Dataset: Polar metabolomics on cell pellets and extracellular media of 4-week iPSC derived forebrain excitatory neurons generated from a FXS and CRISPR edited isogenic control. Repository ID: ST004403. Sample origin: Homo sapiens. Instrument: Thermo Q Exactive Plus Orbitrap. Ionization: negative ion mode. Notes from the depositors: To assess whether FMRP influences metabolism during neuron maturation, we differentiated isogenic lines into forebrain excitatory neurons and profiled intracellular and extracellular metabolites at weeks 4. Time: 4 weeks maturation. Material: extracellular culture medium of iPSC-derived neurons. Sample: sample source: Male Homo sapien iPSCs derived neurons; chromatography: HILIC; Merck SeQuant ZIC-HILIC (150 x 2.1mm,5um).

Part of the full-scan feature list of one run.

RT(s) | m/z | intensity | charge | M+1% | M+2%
130 | 468.055 | 3.9e5 | - | - | -
130 | 484.124 | 1.9e5 | - | - | -
130 | 253.145 | 1.9e5 | - | - | -
131 | 472.141 | 2.2e5 | - | - | -
131 | 246.113 | 9.3e4 | - | - | -
131 | 468.045 | 3.0e5 | - | - | -
131 | 269.249 | 9.3e4 | - | - | -
132 | 467.811 | 3.4e5 | - | - | -
132 | 468.026 | 3.3e5 | - | - | -
132 | 468.222 | 1.9e5 | - | - | -
132 | 406.175 | 2.1e5 | - | - | -
132 | 436.201 | 1.8e5 | - | - | -
134 | 117.019 | 2.0e5 | - | - | -
134 | 454.115 | 2.7e5 | - | - | -
135 | 166.040 | 1.0e5 | - | - | -
135 | 277.018 | 8.7e4 | - | - | -
136 | 568.056 | 1.9e5 | - | - | -
136 | 91.039 | 1.3e5 | - | - | -
136 | 113.023 | 1.1e5 | - | - | -
136 | 133.065 | 1.1e5 | - | - | -
136 | 468.465 | 1.0e5 | - | - | -
136 | 158.081 | 8.7e4 | - | - | -
136 | 106.048 | 8.5e4 | - | - | -
139 | 456.130 | 2.8e5 | 1 | 23 | -
139 | 143.070 | 1.5e5 | - | - | -
139 | 141.091 | 1.1e5 | - | - | -
139 | 185.118 | 1.1e5 | - | - | -
139 | 187.006 | 8.6e4 | - | - | -
140 | 440.098 | 1.6e5 | 1 | 15 | -
140 | 351.033 | 1.1e5 | - | - | -
141 | 242.176 | 4.2e5 | 1 | 16 | -
141 | 116.927 | 1.2e5 | - | - | -
142 | 106.044 | 9.7e4 | - | - | -
144 | 415.140 | 2.7e5 | 1 | 30 | -
144 | 151.070 | 1.0e5 | - | - | -
145 | 129.091 | 5.3e5 | - | - | -
145 | 398.066 | 5.0e5 | - | - | -
145 | 398.115 | 3.4e5 | 1 | 14 | -
145 | 171.102 | 2.3e5 | - | - | -
145 | 207.012 | 2.1e5 | - | - | -
145 | 185.027 | 2.1e5 | - | - | -
145 | 350.028 | 1.6e5 | - | - | -
145 | 78.958 | 1.5e5 | - | - | -
145 | 218.085 | 1.4e5 | - | - | -
145 | 398.139 | 1.3e5 | - | - | -
145 | 212.075 | 1.2e5 | - | - | -
145 | 103.039 | 1.2e5 | - | - | -
145 | 149.071 | 1.1e5 | - | - | -
145 | 99.522 | 9.7e4 | - | - | -
145 | 398.029 | 9.2e4 | - | - | -
145 | 447.130 | 8.8e4 | - | - | -
145 | 609.176 | 9.7e4 | 1 | 18 | -
146 | 174.078 | 3.8e5 | - | - | -
146 | 200.057 | 3.6e5 | - | - | -
146 | 118.004 | 2.1e5 | - | - | -
146 | 224.094 | 2.1e5 | - | - | -
146 | 144.019 | 1.9e5 | - | - | -
146 | 482.070 | 1.6e5 | 1 | 17 | -
146 | 278.116 | 1.6e5 | - | - | -
146 | 253.084 | 1.5e5 | - | - | -
146 | 119.048 | 1.4e5 | - | - | -
146 | 212.057 | 1.4e5 | - | - | -
146 | 137.054 | 1.3e5 | - | - | -
146 | 264.101 | 1.3e5 | - | - | -
146 | 226.084 | 1.2e5 | - | - | -
146 | 246.100 | 1.2e5 | - | - | -
146 | 249.089 | 1.2e5 | - | - | -
146 | 195.067 | 1.1e5 | - | - | -
146 | 231.100 | 1.0e5 | - | - | -
146 | 265.085 | 1.0e5 | - | - | -
146 | 187.081 | 9.7e4 | - | - | -
146 | 95.979 | 9.5e4 | - | - | -
148 | 114.018 | 7.3e5 | - | - | -
148 | 213.963 | 6.1e5 | - | - | -
148 | 184.062 | 5.8e5 | - | - | -
148 | 94.003 | 5.5e5 | - | - | -
148 | 273.125 | 5.2e5 | 1 | 17 | -
148 | 186.113 | 5.1e5 | - | - | -
148 | 133.059 | 4.5e5 | - | - | -
148 | 146.054 | 3.7e5 | - | - | -
148 | 76.987 | 3.0e5 | - | - | -
148 | 155.035 | 2.9e5 | - | - | -
148 | 211.073 | 2.8e5 | - | - | -
148 | 215.093 | 2.4e5 | - | - | -
148 | 182.046 | 2.2e5 | - | - | -
148 | 153.030 | 2.0e5 | - | - | -
148 | 197.083 | 1.9e5 | - | - | -
148 | 132.039 | 1.8e5 | - | - | -
148 | 172.051 | 1.8e5 | - | - | -
148 | 158.054 | 1.7e5 | - | - | -
148 | 141.030 | 1.6e5 | - | - | -
148 | 285.127 | 1.5e5 | - | - | -
148 | 126.019 | 1.4e5 | - | - | -
148 | 207.088 | 1.4e5 | - | - | -
148 | 164.065 | 1.2e5 | - | - | -
148 | 160.087 | 1.1e5 | - | - | -
148 | 253.121 | 1.1e5 | - | - | -
148 | 215.068 | 1.1e5 | - | - | -
148 | 192.088 | 1.0e5 | - | - | -
148 | 199.098 | 9.7e4 | - | - | -
